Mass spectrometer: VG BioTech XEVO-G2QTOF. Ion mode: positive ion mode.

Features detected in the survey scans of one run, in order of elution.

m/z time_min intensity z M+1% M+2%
337.087 1.28 7.5e2 - - -
130.087 1.28 1.8e2 - - -
163.057 1.28 1.3e2 - - -
160.061 1.29 8.6e2 - - -
307.085 1.29 6.6e2 - - -
307.098 1.29 4.0e2 - - -
352.051 1.29 3.6e2 - - -
645.164 1.29 2.8e2 - - -
660.126 1.29 2.7e2 - - -
150.076 1.29 2.5e2 - - -
101.059 1.29 2.4e2 - - -
204.121 1.29 2.3e2 - - -
285.115 1.29 1.6e2 - - -
138.054 1.29 1.4e2 - - -
137.082 1.29 1.2e2 - - -
150.059 1.29 2.8e2 - - -
353.171 1.29 2.5e2 - - -
322.029 1.29 1.9e2 - - -
160.094 1.29 1.5e2 - - -
172.060 1.30 3.2e2 - - -
150.054 1.30 3.0e2 - - -
99.044 1.30 1.3e2 - - -
300.050 1.31 6.3e2 - - -
189.095 1.32 1.7e2 - - -
351.072 1.32 1.6e2 - - -
135.944 1.32 1.3e2 - - -
142.087 1.33 4.3e2 - - -
241.074 1.33 4.0e2 - - -
220.118 1.33 2.6e2 - - -
204.084 1.33 1.4e2 - - -
100.039 1.36 8.5e2 - - -
226.071 1.36 7.3e2 - - -
442.161 1.36 6.9e2 - - -
343.117 1.36 6.1e2 - - -
145.051 1.36 2.8e2 - - -
129.022 1.36 2.5e2 - - -
139.002 1.36 2.0e2 - - -
182.082 1.36 1.7e2 - - -
495.068 1.36 1.7e2 - - -
350.022 1.36 1.4e2 - - -
117.052 1.36 1.4e2 - - -
344.138 1.37 2.4e2 - - -
576.088 1.37 2.2e2 - - -
174.110 1.37 2.0e2 - - -
578.101 1.37 1.8e2 - - -
314.998 1.37 1.7e2 - - -
186.959 1.37 1.4e2 - - -
303.153 1.38 3.9e2 - - -
292.021 1.38 3.2e2 - - -
172.094 1.38 2.4e2 - - -
241.151 1.38 1.7e2 - - -
323.973 1.38 1.4e2 - - -
223.062 1.38 1.4e2 - - -
162.075 1.39 6.3e2 - - -
345.130 1.39 3.6e2 1 32 -
277.033 1.39 2.2e2 - - -
169.036 1.40 3.7e2 - - -
352.158 1.40 1.9e2 - - -
317.022 1.40 1.7e2 - - -
211.063 1.40 3.5e2 - - -
189.037 1.40 2.2e2 - - -
220.114 1.40 2.0e2 - - -
277.029 1.40 2.0e2 - - -
104.070 1.40 1.8e2 - - -
143.035 1.40 1.7e2 - - -
231.095 1.40 1.6e2 - - -
160.096 1.40 1.3e2 - - -
303.160 1.41 2.3e2 - - -
304.067 1.41 1.3e2 - - -
143.129 1.42 2.3e2 - - -
247.105 1.42 2.2e2 - - -
444.175 1.42 1.9e2 - - -
466.215 1.42 1.5e2 - - -
226.066 1.42 1.4e2 - - -
174.078 1.42 1.3e2 - - -
347.144 1.43 5.4e2 - - -
154.088 1.43 3.8e2 - - -
317.017 1.43 2.3e2 - - -
85.030 1.43 1.9e2 - - -
218.099 1.43 1.6e2 - - -
136.074 1.43 1.4e2 - - -
217.053 1.43 1.3e2 - - -
130.122 1.44 5.4e2 - - -
116.069 1.44 3.8e2 - - -
381.071 1.44 1.9e2 - - -
277.068 1.44 1.8e2 - - -
263.011 1.44 1.3e2 - - -
382.169 1.45 3.7e2 - - -
102.054 1.45 2.8e2 - - -
139.000 1.45 2.1e2 - - -
174.049 1.45 1.8e2 - - -
143.124 1.46 3.5e2 - - -
233.981 1.46 3.3e2 - - -
335.075 1.46 2.5e2 - - -
174.115 1.46 1.5e2 - - -
215.142 1.46 1.3e2 - - -
352.040 1.49 2.0e2 - - -
184.069 1.49 1.2e2 - - -
193.056 1.49 1.2e2 - - -
129.018 1.50 5.1e2 - - -
211.059 1.50 2.4e2 - - -
277.072 1.50 1.9e2 - - -
181.047 1.50 1.8e2 - - -
346.123 1.50 1.8e2 - - -
174.107 1.50 1.7e2 - - -
382.016 1.50 1.6e2 - - -
206.008 1.50 1.6e2 - - -
147.030 1.50 1.3e2 - - -
256.128 1.51 2.0e2 - - -
163.041 1.51 1.9e2 - - -
120.066 1.51 1.8e2 - - -
263.956 1.51 1.7e2 - - -
248.111 1.51 1.7e2 - - -
176.124 1.51 1.3e2 - - -
148.061 1.51 1.6e2 - - -
137.045 1.51 1.6e2 - - -
139.002 1.52 4.5e2 - - -
282.118 1.52 3.2e2 - - -
181.055 1.52 2.5e2 - - -
111.004 1.52 1.3e2 - - -
206.012 1.53 2.8e2 - - -
202.948 1.53 2.6e2 - - -
146.083 1.53 3.9e2 - - -
232.154 1.53 2.1e2 - - -
144.136 1.53 1.9e2 - - -
244.085 1.53 1.3e2 - - -
84.042 1.54 4.2e2 - - -
111.008 1.54 2.5e2 - - -
277.062 1.54 2.2e2 - - -
130.970 1.54 1.5e2 - - -
256.132 1.55 3.8e2 - - -
166.072 1.55 1.2e2 - - -
120.064 1.55 2.1e2 - - -
186.079 1.55 1.5e2 - - -
143.127 1.56 5.3e2 - - -
202.952 1.56 3.7e2 - - -
381.072 1.56 1.6e2 - - -
293.024 1.56 1.5e2 - - -
144.065 1.58 1.5e2 - - -
96.962 1.58 1.3e2 - - -
206.101 1.58 3.5e2 - - -
346.119 1.58 3.3e2 - - -
381.081 1.58 1.5e2 - - -
144.067 1.58 1.2e2 - - -
170.079 1.59 2.6e2 - - -
146.080 1.60 8.2e2 - - -
142.085 1.60 6.1e2 - - -
230.140 1.60 1.4e2 - - -
202.143 1.60 1.4e2 - - -
189.100 1.61 1.9e2 - - -
184.062 1.61 1.5e2 - - -
128.019 1.61 1.3e2 - - -
116.067 1.61 1.3e2 - - -
141.958 1.63 8.9e2 - - -
153.041 1.63 5.1e2 - - -
102.011 1.63 1.6e2 - - -
123.054 1.63 1.3e2 - - -
128.950 1.64 4.1e2 - - -
130.049 1.64 4.0e2 - - -
292.020 1.64 2.0e2 - - -
201.959 1.64 1.6e2 - - -
178.082 1.64 1.2e2 - - -
186.072 1.65 1.5e2 - - -
130.007 1.66 3.3e2 - - -
115.039 1.66 2.1e2 - - -
160.111 1.66 3.2e2 - - -
344.091 1.67 5.7e2 - - -
158.114 1.67 1.8e2 - - -
130.122 1.67 4.9e2 - - -
130.965 1.67 4.9e2 - - -
332.142 1.67 1.5e2 - - -
189.096 1.67 1.4e2 - - -
333.055 1.68 1.8e2 - - -
106.989 1.68 1.5e2 - - -
223.058 1.69 1.3e2 - - -
211.061 1.69 3.9e2 - - -
263.072 1.69 2.6e2 - - -
113.963 1.69 2.2e2 - - -
135.945 1.71 1.8e2 - - -
206.010 1.71 1.5e2 - - -
143.958 1.71 1.3e2 - - -
128.951 1.71 3.4e2 - - -
202.950 1.71 2.7e2 - - -
116.070 1.71 2.6e2 - - -
277.066 1.71 2.4e2 - - -
102.013 1.71 2.3e2 - - -
130.011 1.71 2.2e2 - - -
293.035 1.71 2.1e2 - - -
348.011 1.71 1.6e2 - - -
149.933 1.71 1.4e2 - - -
158.002 1.72 6.9e2 - - -
206.014 1.72 2.3e2 - - -
153.129 1.72 1.6e2 - - -
156.966 1.72 1.4e2 - - -
97.028 1.72 1.4e2 - - -
278.122 1.72 5.0e2 - - -
232.156 1.72 2.6e2 - - -
333.063 1.72 2.3e2 - - -
133.050 1.72 2.0e2 - - -
157.011 1.72 1.6e2 - - -
186.958 1.72 1.5e2 - - -
246.098 1.72 1.3e2 - - -
198.151 1.72 1.3e2 - - -
292.021 1.73 3.5e2 - - -
263.068 1.73 2.9e2 - - -
116.074 1.73 2.3e2 - - -
333.147 1.73 2.1e2 - - -
151.040 1.73 1.5e2 - - -
277.070 1.74 7.3e2 - - -
239.115 1.74 3.7e2 - - -
165.056 1.74 3.4e2 - - -
129.018 1.74 2.0e2 - - -
109.027 1.74 1.7e2 - - -
166.085 1.74 1.6e2 - - -
182.079 1.75 4.4e2 - - -
202.143 1.75 3.1e2 - - -
127.038 1.75 3.0e2 - - -
151.557 1.75 2.4e2 - - -
211.067 1.75 2.3e2 - - -
111.080 1.75 2.2e2 - - -
163.058 1.75 2.1e2 - - -
121.045 1.75 1.6e2 - - -
279.071 1.75 1.4e2 - - -
203.081 1.78 9.1e2 - - -
182.081 1.78 5.7e2 - - -
136.075 1.78 2.1e2 - - -
138.055 1.78 2.1e2 - - -
123.044 1.78 2.0e2 - - -
205.067 1.78 1.6e2 - - -
142.049 1.80 7.5e2 - - -
130.084 1.80 5.8e2 - - -
93.069 1.80 4.4e2 - - -
310.215 1.80 4.2e2 - - -
146.165 1.80 4.0e2 - - -
464.223 1.80 1.8e2 - - -
632.275 1.80 1.7e2 - - -
480.205 1.80 1.6e2 - - -
416.189 1.82 6.9e2 - - -
175.080 1.82 6.5e2 - - -
328.127 1.82 6.5e2 - - -
188.055 1.82 4.4e2 - - -
498.202 1.82 3.9e2 - - -
432.221 1.82 3.6e2 - - -
273.180 1.82 3.2e2 - - -
244.080 1.82 2.4e2 - - -
227.137 1.82 2.0e2 - - -
419.214 1.82 1.8e2 - - -
146.169 1.82 1.4e2 - - -
632.258 1.84 9.0e2 - - -
167.067 1.84 3.2e2 - - -
353.149 1.84 2.9e2 - - -
263.032 1.84 2.1e2 - - -
206.010 1.84 1.9e2 - - -
204.085 1.84 1.8e2 - - -
448.218 1.84 1.5e2 - - -
280.134 1.84 1.3e2 - - -
415.207 1.86 8.6e2 - - -
332.139 1.86 1.3e2 - - -
167.073 1.87 3.8e2 - - -
226.067 1.87 2.3e2 - - -
188.128 1.89 6.2e2 - - -
146.060 1.89 5.0e2 - - -
98.060 1.89 4.7e2 - - -
212.095 1.89 3.1e2 - - -
152.055 1.92 9.0e2 - - -
202.179 1.92 8.7e2 - - -
139.038 1.93 5.7e2 - - -
186.074 1.93 4.8e2 - - -
143.034 1.93 2.8e2 - - -
533.125 1.93 2.5e2 - - -
179.077 1.93 2.2e2 - - -
130.966 1.95 5.4e2 - - -
325.134 1.95 3.1e2 - - -
267.093 1.95 2.3e2 - - -
178.086 1.96 5.7e2 - - -
240.126 1.96 1.9e2 - - -
257.154 1.96 1.4e2 - - -
325.141 1.97 5.7e2 - - -
129.054 1.97 4.1e2 - - -
165.055 1.97 3.4e2 - - -
415.099 1.97 3.0e2 - - -
186.956 1.97 2.4e2 - - -
273.113 1.97 2.1e2 - - -
265.150 1.97 1.8e2 - - -
184.060 1.98 7.0e2 - - -
183.064 1.98 6.4e2 - - -
198.078 1.98 5.0e2 - - -
137.058 1.98 4.1e2 - - -
170.079 1.98 3.9e2 - - -
411.070 1.98 3.4e2 - - -
140.033 1.98 2.4e2 - - -
151.040 1.98 2.4e2 - - -
166.048 1.98 1.7e2 - - -
143.069 1.98 1.5e2 - - -
313.100 1.98 1.3e2 - - -
211.059 2.00 8.7e2 - - -
150.055 2.00 7.0e2 - - -
260.059 2.00 3.7e2 - - -
137.060 2.00 3.6e2 - - -
353.081 2.00 2.4e2 - - -
257.113 2.00 1.8e2 - - -
169.050 2.00 1.3e2 - - -
306.038 2.00 1.2e2 - - -
217.068 2.00 1.2e2 - - -
158.061 2.02 6.9e2 - - -
163.086 2.02 6.8e2 - - -
310.214 2.02 4.0e2 - - -
212.091 2.02 2.4e2 - - -
123.041 2.02 1.8e2 - - -
99.081 2.02 1.3e2 - - -
279.669 2.02 1.3e2 - - -
119.049 2.06 9.0e2 - - -
145.047 2.06 5.5e2 - - -
353.134 2.06 5.3e2 - - -
233.984 2.06 4.8e2 - - -
182.081 2.06 3.4e2 - - -
123.079 2.06 3.0e2 - - -
423.140 2.06 2.8e2 - - -
85.028 2.06 2.6e2 - - -
372.149 2.06 2.5e2 - - -
95.051 2.06 2.2e2 - - -
91.054 2.06 2.1e2 - - -
97.028 2.06 2.0e2 - - -
545.235 2.06 1.9e2 - - -
163.057 2.06 1.8e2 - - -
186.077 2.06 1.7e2 - - -
127.038 2.07 5.0e2 - - -
95.048 2.07 2.6e2 - - -
230.107 2.07 2.2e2 - - -
476.124 2.07 2.1e2 - - -
303.092 2.09 5.2e2 - - -
166.072 2.09 5.0e2 - - -
116.070 2.09 3.4e2 - - -
153.041 2.09 3.4e2 - - -
157.999 2.09 2.4e2 - - -
167.073 2.09 2.4e2 - - -
286.135 2.10 2.8e2 - - -
142.122 2.10 2.3e2 - - -
530.192 2.10 2.2e2 - - -
192.066 2.10 2.2e2 - - -
85.063 2.10 1.9e2 - - -
113.058 2.10 1.6e2 - - -
146.162 2.10 1.5e2 - - -
349.093 2.10 1.5e2 - - -
324.221 2.10 1.4e2 - - -
153.053 2.11 6.3e2 - - -
172.097 2.11 3.7e2 - - -
227.094 2.11 1.8e2 - - -
386.144 2.11 1.7e2 - - -
158.003 2.12 2.8e2 - - -
167.064 2.12 2.4e2 - - -
175.082 2.12 2.2e2 - - -
125.057 2.12 2.0e2 - - -
109.025 2.12 1.6e2 - - -
326.145 2.13 3.9e2 - - -
606.231 2.13 3.0e2 - - -
338.178 2.13 1.6e2 - - -
159.965 2.13 1.5e2 - - -
138.091 2.14 7.9e2 - - -
605.243 2.14 6.8e2 - - -
184.131 2.14 2.2e2 - - -
127.070 2.15 8.7e2 - - -
345.145 2.15 8.1e2 - - -
144.100 2.15 5.4e2 - - -
605.224 2.15 3.6e2 - - -
169.048 2.15 3.3e2 - - -
411.075 2.15 3.1e2 - - -
305.103 2.15 1.8e2 - - -
141.055 2.15 1.7e2 - - -
131.068 2.15 1.6e2 - - -
346.139 2.15 1.5e2 - - -
177.102 2.18 4.6e2 - - -
189.066 2.18 3.0e2 - - -
160.077 2.18 2.6e2 - - -
371.105 2.18 2.2e2 - - -
346.153 2.18 2.1e2 - - -
313.091 2.18 1.9e2 - - -
331.074 2.18 1.8e2 - - -
111.043 2.18 1.5e2 - - -
371.088 2.18 1.4e2 - - -
411.059 2.19 3.3e2 - - -
129.055 2.19 3.1e2 - - -
678.181 2.19 2.8e2 - - -
166.047 2.19 1.3e2 - - -
111.019 2.19 1.3e2 - - -
467.049 2.20 2.7e2 - - -
413.195 2.20 2.5e2 - - -
206.117 2.20 2.0e2 - - -
198.076 2.20 2.0e2 - - -
199.109 2.20 2.0e2 - - -
157.053 2.20 1.9e2 - - -
400.150 2.21 5.4e2 - - -
373.196 2.21 4.8e2 - - -
157.049 2.21 3.7e2 - - -
259.129 2.21 3.4e2 - - -
207.065 2.21 1.8e2 - - -
156.066 2.21 1.7e2 - - -
341.083 2.21 1.3e2 - - -
190.143 2.22 7.3e2 - - -
371.143 2.22 6.0e2 - - -
